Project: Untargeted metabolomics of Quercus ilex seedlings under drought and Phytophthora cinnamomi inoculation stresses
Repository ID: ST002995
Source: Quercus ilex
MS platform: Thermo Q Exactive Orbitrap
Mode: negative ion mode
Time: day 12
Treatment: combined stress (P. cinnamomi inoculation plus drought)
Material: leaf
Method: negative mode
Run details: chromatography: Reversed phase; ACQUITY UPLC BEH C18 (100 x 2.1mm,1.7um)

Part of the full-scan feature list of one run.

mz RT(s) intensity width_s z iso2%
393.1191 332 6.5e5 3 - -
645.2394 332 6.0e5 4 - -
717.2602 332 5.7e5 3 1 -
225.0766 332 5.6e5 3 - -
417.0437 332 5.4e5 3 - -
444.0935 332 5.1e5 4 - -
271.1164 332 3.9e5 3 - -
455.1769 332 3.8e5 4 - -
567.2082 333 2.8e6 3 1 -
637.0806 333 2.4e6 4 1 -
479.1556 333 2.2e6 3 1 -
633.2164 333 2.1e6 3 - -
713.0755 333 1.9e6 4 1 9
613.0831 333 1.9e6 4 1 -
679.2213 333 1.8e6 2 1 -
507.1688 333 1.6e6 3 1 -
587.1404 333 1.5e6 3 1 -
663.2059 333 1.4e6 3 1 30
521.2025 333 1.2e6 3 1 -
593.1485 333 1.2e6 3 - -
505.1573 333 8.5e5 2 - -
357.1189 333 7.1e5 6 - -
491.1542 333 6.9e5 3 - -
179.0349 333 6.1e5 7 - -
683.0863 333 5.8e5 7 - -
651.0757 333 5.6e5 3 1 34
601.2057 333 4.7e5 3 - -
635.1959 333 4.2e5 3 - -
382.2343 333 3.6e5 4 - -
399.1293 333 2.4e6 3 - -
201.1131 333 1.5e6 5 - -
345.1340 333 1.1e6 3 - -
499.2031 333 8.5e5 4 - -
315.1236 333 6.7e5 3 - -
575.1752 333 6.7e5 7 1 -
579.0979 333 5.7e5 3 - -
375.1451 333 5.2e5 2 - -
143.0711 333 3.7e5 5 - -
393.1765 334 3.3e6 4 1 -
603.2292 334 1.7e6 3 1 -
